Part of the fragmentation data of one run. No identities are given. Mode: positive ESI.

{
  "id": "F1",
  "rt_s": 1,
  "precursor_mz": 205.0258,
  "mz": [84.960,98.987,116.997,102.970,163.004,174.986,144.993,135.008,181.014,153.018,120.979,156.976,201.010,184.970,138.992],
  "intensity": [999,567,360,335,300,239,228,205,125,116,72,59,37,36,32]
}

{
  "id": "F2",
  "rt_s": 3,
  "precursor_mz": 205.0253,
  "mz": [84.959,98.987,116.997,144.993,163.004,174.986,135.009,102.970,153.018,120.982,184.968,181.016,156.973,81.960],
  "intensity": [999,742,446,331,326,323,237,235,161,118,115,114,74,55]
}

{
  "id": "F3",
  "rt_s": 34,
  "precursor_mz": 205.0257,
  "mz": [84.959,98.986,116.997,144.992,174.985,163.003,135.008,102.970,153.019,184.971,156.976,181.015,120.980,138.962,172.966,175.985],
  "intensity": [999,416,352,253,230,227,188,100,100,98,97,89,58,46,30,30]
}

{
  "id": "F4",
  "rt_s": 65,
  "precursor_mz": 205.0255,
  "mz": [84.960,98.986,116.997,174.987,163.005,135.009,102.970,144.993,184.969,153.019,156.975,181.012,120.979,120.954,200.952,192.996,138.965,158.993],
  "intensity": [999,323,249,222,216,212,186,172,102,99,68,59,46,36,35,33,31,31]
}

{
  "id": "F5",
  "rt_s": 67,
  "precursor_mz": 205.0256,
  "mz": [84.959,98.987,102.970,116.997,163.002,144.993,174.986,135.007,181.015,184.970,156.976,153.020,120.983,138.994,138.965,85.962],
  "intensity": [999,511,277,255,236,211,211,145,140,105,105,96,85,47,39,36]
}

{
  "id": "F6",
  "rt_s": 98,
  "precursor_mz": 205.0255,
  "mz": [84.960,98.987,174.985,116.997,144.992,102.970,135.008,163.003,153.019,156.977,184.970,181.015,185.969,120.982,138.963,150.980],
  "intensity": [999,516,358,285,258,236,180,174,132,119,119,97,52,49,42,35]
}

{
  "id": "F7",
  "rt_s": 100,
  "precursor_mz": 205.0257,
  "mz": [84.959,98.987,174.985,116.997,163.002,135.007,144.992,184.971,181.014,102.971,120.981,156.975,138.964,153.018,138.995,122.971],
  "intensity": [999,575,336,305,259,258,245,156,125,115,93,87,79,75,68,37]
}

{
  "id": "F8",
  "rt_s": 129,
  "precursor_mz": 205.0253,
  "mz": [84.959,98.987,135.007,174.986,144.993,163.002,116.998,102.970,156.974,184.971,181.014,153.019,120.983,138.963,200.949],
  "intensity": [999,467,257,250,203,200,194,170,83,71,64,64,52,38,35]
}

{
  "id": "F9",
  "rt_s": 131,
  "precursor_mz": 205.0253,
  "mz": [84.959,98.987,116.998,163.004,174.984,144.994,135.008,102.970,181.014,184.968,153.020,138.967,156.976,120.983,122.970,182.979],
  "intensity": [999,465,350,311,252,230,192,171,131,87,81,75,74,67,46,40]
}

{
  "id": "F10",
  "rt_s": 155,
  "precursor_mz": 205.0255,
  "mz": [84.960,98.986,174.986,144.993,116.998,163.002,135.008,102.971,153.018,156.976,138.990,184.973,120.981,181.012],
  "intensity": [999,451,288,265,217,180,159,153,126,82,64,54,46,39]
}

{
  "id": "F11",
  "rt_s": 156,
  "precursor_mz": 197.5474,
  "mz": [174.985,176.981,156.974,194.993,180.042,108.044,92.049,138.963,174.001,125.003,84.959,93.058,192.986,106.991,158.970,120.955,175.981,162.035,170.964,134.942,130.963],
  "intensity": [999,270,250,162,138,122,91,91,88,79,74,70,67,64,58,57,48,47,43,41,40]
}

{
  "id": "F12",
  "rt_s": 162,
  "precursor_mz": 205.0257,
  "mz": [84.959,98.986,144.992,116.997,174.985,171.985,108.044,189.997,163.005,102.970,153.018,135.008,92.049,181.013,93.056,156.011,153.974,107.061,97.938,164.029,124.023,148.969,80.051,184.969,140.016,130.958,156.974,112.950],
  "intensity": [999,779,376,336,295,290,274,261,201,181,165,151,107,106,104,104,97,92,86,81,78,75,69,68,63,57,53,53]
}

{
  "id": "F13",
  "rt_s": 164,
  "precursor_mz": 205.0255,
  "mz": [84.959,98.986,144.993,174.986,116.997,135.009,102.970,163.005,184.971,181.013,153.018,156.976,138.964,120.981,158.991,171.982],
  "intensity": [999,610,323,288,276,249,164,154,119,112,97,96,65,51,48,33]
}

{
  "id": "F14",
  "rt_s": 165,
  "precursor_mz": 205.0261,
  "mz": [84.960,98.986,116.997,135.007,174.986,102.970,144.994,163.004,184.970,153.018,181.014,156.975,138.962,120.982,56.966,81.960],
  "intensity": [999,477,338,323,304,281,214,152,132,122,108,105,67,56,40,40]
}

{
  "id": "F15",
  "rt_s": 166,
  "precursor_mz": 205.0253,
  "mz": [84.960,98.987,116.997,174.987,135.008,102.970,144.993,163.004,181.014,184.970,153.021,138.963,156.974,120.982,138.991,120.951,122.972],
  "intensity": [999,569,354,347,290,289,238,207,128,113,90,78,71,44,42,37,34]
}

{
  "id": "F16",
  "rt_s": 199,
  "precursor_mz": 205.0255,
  "mz": [84.960,98.987,116.997,144.993,163.004,135.009,102.971,153.019,174.985,181.013,184.971,120.981,156.975,200.947,99.986],
  "intensity": [999,571,412,385,240,235,210,184,173,148,129,126,97,58,54]
}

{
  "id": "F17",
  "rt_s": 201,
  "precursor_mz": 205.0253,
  "mz": [84.960,98.987,163.004,102.970,116.997,174.985,135.009,144.993,153.020,181.013,156.974,120.983,184.974,81.959],
  "intensity": [999,497,331,308,274,255,201,188,148,142,105,61,60,39]
}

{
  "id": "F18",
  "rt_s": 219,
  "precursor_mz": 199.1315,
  "mz": [174.984,176.982,156.975,158.971,194.994,106.992,140.961,175.977,138.964,120.954,125.001,192.986,116.977,173.998,168.971,155.989,170.962],
  "intensity": [999,768,417,240,217,179,170,151,126,125,109,102,97,96,57,55,47]
}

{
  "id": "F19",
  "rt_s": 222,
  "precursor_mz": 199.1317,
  "mz": [174.983,176.982,158.971,156.975,194.992,138.963,106.994,125.003,192.993,98.985,140.957,97.007,174.001,175.972,120.953,122.950,170.962,84.958],
  "intensity": [999,559,291,260,243,198,124,104,98,73,73,73,66,66,57,54,48,47]
}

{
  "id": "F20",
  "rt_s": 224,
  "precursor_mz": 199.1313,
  "mz": [174.984,176.981,156.975,194.992,174.002,138.964,158.970,106.993,125.002,192.982,140.959,175.986,155.988,120.955,159.970,116.977,169.967],
  "intensity": [999,645,277,223,176,166,158,151,100,80,68,67,53,46,43,42,42]
}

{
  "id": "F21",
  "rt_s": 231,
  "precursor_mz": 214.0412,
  "mz": [212.036,92.049,108.045,170.052,198.019,172.088,156.013,93.057,84.960,180.011,140.018,65.038,194.022,107.059,133.979,161.050,131.061,168.008,142.986,199.001,81.045,80.048,172.012,202.036,133.065,193.026,158.061,137.000],
  "intensity": [999,819,768,723,388,325,241,217,187,164,156,156,156,154,150,138,110,108,101,98,93,88,78,73,72,66,63,63]
}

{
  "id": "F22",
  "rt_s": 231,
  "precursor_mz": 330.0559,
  "mz": [156.076,311.082,108.045,156.013,149.060,92.049,245.103,170.054,231.996,214.085,248.057,218.025,110.060,177.051,173.057,154.064,286.932,202.033,212.036,324.082,163.001,312.083],
  "intensity": [999,662,531,501,293,278,268,239,188,185,168,163,155,147,130,127,126,122,113,111,106,101]
}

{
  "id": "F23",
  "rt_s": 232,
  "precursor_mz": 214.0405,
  "mz": [212.035,108.044,170.054,92.050,194.025,84.960,156.013,172.088,198.019,161.049,93.057,142.985,140.017,70.980,180.011,80.049,131.061,110.061,107.060,134.047,197.011,162.000,198.992,103.925,132.068,133.064,133.981,200.951],
  "intensity": [999,882,654,517,314,314,310,280,261,225,217,184,182,179,177,156,148,146,116,113,108,107,93,92,90,90,89,79]
}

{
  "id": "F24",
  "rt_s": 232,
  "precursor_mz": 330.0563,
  "mz": [156.078,108.044,156.011,311.081,92.050,231.998,248.056,170.056,286.933,149.060,154.058,218.024,253.015,127.050,250.944,177.052,230.046,157.082,250.009,324.074,214.087,202.035,212.036,240.000,140.016,269.921,245.106,306.063],
  "intensity": [999,670,659,520,331,230,196,165,156,153,152,151,148,147,141,129,121,113,112,106,99,92,92,91,88,87,86,82]
}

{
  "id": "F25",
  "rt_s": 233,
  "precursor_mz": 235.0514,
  "mz": [230.047,170.054,212.035,108.045,92.049,156.011,214.087,202.033,161.048,93.056,194.025,216.032,180.011,231.050,198.020,213.079,98.986,172.088,116.997,193.032,156.076,193.946,214.042,216.939,215.088,173.062,109.048,110.061],
  "intensity": [999,732,538,537,311,309,277,198,170,153,150,115,114,108,105,100,87,83,80,78,73,70,70,70,67,64,64,61]
}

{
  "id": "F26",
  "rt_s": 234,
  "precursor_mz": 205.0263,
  "mz": [84.959,98.986,116.998,144.992,102.971,174.985,135.008,108.046,181.014,163.005,153.017,156.975,198.019,138.965,92.051,120.981,172.085,120.953,131.059,110.060,184.976],
  "intensity": [999,576,501,390,306,299,225,197,165,141,136,130,101,92,85,79,71,62,55,51,51]
}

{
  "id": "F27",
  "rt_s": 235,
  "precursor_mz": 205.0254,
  "mz": [84.960,98.986,163.004,116.997,144.993,174.985,181.013,135.009,102.970,153.019,184.968,156.974,120.982,138.963,129.004],
  "intensity": [999,547,291,290,252,199,156,150,134,104,78,72,66,63,51]
}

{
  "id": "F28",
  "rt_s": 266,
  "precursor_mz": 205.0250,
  "mz": [84.959,98.987,102.970,116.998,163.002,135.009,144.992,174.987,153.020,156.974,120.983,181.011],
  "intensity": [999,620,358,330,307,299,282,238,165,94,60,46]
}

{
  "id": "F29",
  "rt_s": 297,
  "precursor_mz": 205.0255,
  "mz": [84.960,98.986,144.993,116.998,102.971,135.007,163.004,153.020,181.012,174.984,184.971,120.982,156.976],
  "intensity": [999,381,280,234,228,204,182,120,97,90,84,40,39]
}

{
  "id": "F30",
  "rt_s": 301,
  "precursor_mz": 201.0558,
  "mz": [184.113,176.981,174.986,158.967,185.116,175.973,116.999,125.003,56.966,140.963,84.959,198.996],
  "intensity": [999,739,154,148,145,109,107,93,77,76,73,69]
}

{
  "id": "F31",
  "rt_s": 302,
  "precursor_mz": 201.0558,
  "mz": [184.113,176.982,194.991,158.970,174.983,185.115,125.003,156.080,140.960,116.998,98.988,128.062,183.104,156.974,135.009],
  "intensity": [999,317,160,152,113,92,84,80,76,74,69,47,45,39,39]
}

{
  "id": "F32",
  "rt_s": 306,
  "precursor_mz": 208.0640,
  "mz": [184.113,70.979,174.986,184.970,156.976,185.115,88.990,156.082,84.960,138.966,98.984,176.984,129.071,116.999,158.992,154.068,169.089,107.001,196.111,197.060,102.971,135.011,192.998],
  "intensity": [999,168,137,106,88,66,66,57,54,48,37,34,33,33,31,26,26,24,24,24,22,20,20]
}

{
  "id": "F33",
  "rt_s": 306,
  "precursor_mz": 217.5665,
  "mz": [184.112,212.107,98.986,70.979,174.988,116.999,174.000,198.999,200.992,135.010,185.119,179.003,196.114,213.111,176.980,144.992,168.081],
  "intensity": [999,654,175,135,78,75,74,73,60,58,57,55,51,41,38,36,36]
}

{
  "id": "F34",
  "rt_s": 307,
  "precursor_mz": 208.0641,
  "mz": [184.113,70.981,174.985,185.115,88.991,84.959,98.988,156.084,184.972,196.114,116.999,138.963,156.974,135.009,128.063,168.082,154.068,104.962,202.978,169.084,129.072,179.971,182.095,102.976,107.000,125.002],
  "intensity": [999,141,107,81,56,51,44,41,39,38,35,29,29,27,23,22,20,19,18,17,16,16,16,15,15,15]
}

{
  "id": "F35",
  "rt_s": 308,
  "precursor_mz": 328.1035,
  "mz": [268.098,328.102,286.107,316.088,269.105,212.108,213.110,319.095,298.080,325.111,285.101,286.934],
  "intensity": [999,305,148,125,110,109,96,90,65,49,47,46]
}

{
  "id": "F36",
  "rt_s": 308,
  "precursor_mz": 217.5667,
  "mz": [184.112,212.109,98.986,70.981,185.118,213.111,196.113,116.997,88.988,198.995,200.994,107.000,158.155,135.010],
  "intensity": [999,709,164,117,84,75,73,66,53,50,44,36,32,31]
}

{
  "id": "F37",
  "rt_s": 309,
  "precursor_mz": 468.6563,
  "mz": [328.104,319.099,268.098,329.106,374.092,269.103,388.108,468.659,320.101,346.096,330.102,286.109,389.109,322.103,319.318,375.096,406.117],
  "intensity": [999,282,223,99,52,46,38,33,26,21,17,15,15,14,14,13,12]
}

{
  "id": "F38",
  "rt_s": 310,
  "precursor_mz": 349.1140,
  "mz": [268.098,328.103,319.099,269.100,346.096,316.087,212.108,334.098,329.106,286.108,184.112,270.100,298.077,280.067,292.090,347.102,268.031,344.079,243.056,317.089,274.073,319.345,213.108,334.025,316.044,320.104],
  "intensity": [999,869,307,226,179,118,101,92,76,65,61,54,38,26,26,25,23,22,20,20,20,17,17,17,17,16]
}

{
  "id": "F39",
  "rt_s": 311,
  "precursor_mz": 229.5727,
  "mz": [184.113,212.108,200.951,84.961,98.986,70.981],
  "intensity": [999,976,755,568,431,328]
}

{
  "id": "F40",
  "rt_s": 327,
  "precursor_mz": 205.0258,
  "mz": [84.960,98.987,116.998,163.004,135.007,102.970,153.020,181.014,144.993,120.980,174.990],
  "intensity": [999,385,301,237,164,143,124,94,81,57,48]
}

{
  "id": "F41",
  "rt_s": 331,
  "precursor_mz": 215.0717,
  "mz": [184.113,212.108,156.082,98.986,185.115,213.109,196.113,103.007,84.959,116.997,168.081,121.018,198.999,135.006,194.098,84.997,197.117],
  "intensity": [999,825,110,104,89,87,85,70,66,55,38,36,35,31,21,20,19]
}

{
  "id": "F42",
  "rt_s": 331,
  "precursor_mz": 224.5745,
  "mz": [184.113,212.108,98.987,116.997,135.009,174.988,184.971,176.984,185.117,200.950,103.008,213.108,138.963,84.960,128.062,139.029,194.996],
  "intensity": [999,672,281,172,152,128,118,115,67,54,43,42,39,39,39,37,35]
}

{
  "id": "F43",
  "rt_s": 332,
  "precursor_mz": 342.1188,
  "mz": [268.097,334.096,316.087,328.103,342.116,269.105,314.087,333.108,340.137,286.111,305.073,242.120,335.095,298.079,163.074,184.114,212.106],
  "intensity": [999,323,254,163,143,140,121,90,88,70,68,62,61,55,49,49,47]
}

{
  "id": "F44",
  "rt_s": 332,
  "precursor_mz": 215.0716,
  "mz": [184.113,212.108,98.987,185.116,103.007,213.111,116.997,156.083,162.090,84.960,121.016,190.086,176.939,198.996,84.995,196.112,172.111,102.973,188.108,154.063,144.084,158.929],
  "intensity": [999,858,166,117,114,112,84,82,64,61,47,46,45,28,28,26,25,23,23,22,22,20]
}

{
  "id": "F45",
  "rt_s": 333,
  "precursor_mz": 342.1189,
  "mz": [268.099,334.098,316.087,314.085,328.102,269.102,342.120,335.104,298.074,286.110,333.118,212.107,105.034,305.083,319.096,340.129,184.111,299.081],
  "intensity": [999,277,200,164,160,138,114,102,74,69,69,68,54,51,41,38,32,31]
}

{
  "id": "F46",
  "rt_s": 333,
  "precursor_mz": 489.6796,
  "mz": [342.119,328.103,333.115,268.098,314.088,343.122,319.099,489.680,334.100,388.107,329.106,269.102,316.086,305.084,360.076,378.088,344.116,286.110,333.339,315.092,320.104,370.096,335.106,389.114,298.076,330.099],
  "intensity": [999,447,368,268,204,120,108,84,66,64,48,45,44,35,22,22,20,19,19,18,14,13,13,13,12,11]
}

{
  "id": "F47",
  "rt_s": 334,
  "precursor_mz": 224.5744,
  "mz": [184.113,212.108,98.986,116.997,174.988,135.007,176.983,185.118,121.018,153.018,156.082,196.112,184.972,213.115,103.004,156.977,158.968,128.063,84.994,139.027],
  "intensity": [999,845,225,175,153,146,99,93,64,60,59,55,52,49,45,43,42,38,32,32]
}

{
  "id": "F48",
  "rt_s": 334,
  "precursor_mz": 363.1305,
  "mz": [268.098,342.118,334.097,328.103,314.088,269.101,316.087,333.114,298.076,319.099,286.109,335.102,305.083,360.077,212.108,329.106,317.090,270.103,343.123,280.068,315.092,342.068,184.113,287.110,301.099,213.114,346.096,242.116],
  "intensity": [999,381,362,358,288,243,239,138,95,83,78,59,57,52,50,35,33,32,32,26,23,23,21,20,19,16,14,14]
}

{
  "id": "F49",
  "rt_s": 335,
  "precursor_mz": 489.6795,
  "mz": [342.120,328.103,268.098,333.114,314.089,319.100,388.109,334.098,343.123,269.100,316.088,489.680,329.106,305.083,315.091,286.108,360.075,389.111,298.077,344.119,378.089,335.102,333.323,370.101,242.119,346.097,336.118,330.102],
  "intensity": [999,557,401,358,313,143,121,106,101,83,64,63,61,44,37,33,31,30,27,27,26,19,18,17,14,13,12,12]
}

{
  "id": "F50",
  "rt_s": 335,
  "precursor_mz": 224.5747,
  "mz": [184.113,212.108,98.987,116.997,174.986,135.009,176.982,196.113,213.108,184.970,194.992,149.023],
  "intensity": [999,921,196,161,145,137,109,105,102,96,96,61]
}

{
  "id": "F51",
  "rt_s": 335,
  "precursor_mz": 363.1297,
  "mz": [268.099,314.089,334.097,316.086,269.102,342.120,328.104,335.100,212.110,286.111,333.112,270.104,315.090,319.095,360.079,298.080,329.104,317.094,301.101,184.113,242.119,305.082,292.094,287.109,280.066],
  "intensity": [999,368,363,349,317,299,260,90,88,87,81,79,65,60,56,49,49,42,40,40,36,36,30,29,28]
}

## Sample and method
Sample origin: Homo sapiens
Acquired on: impact
Preparation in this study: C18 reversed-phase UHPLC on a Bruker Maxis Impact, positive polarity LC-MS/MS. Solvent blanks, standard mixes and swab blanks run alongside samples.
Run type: standard
Method: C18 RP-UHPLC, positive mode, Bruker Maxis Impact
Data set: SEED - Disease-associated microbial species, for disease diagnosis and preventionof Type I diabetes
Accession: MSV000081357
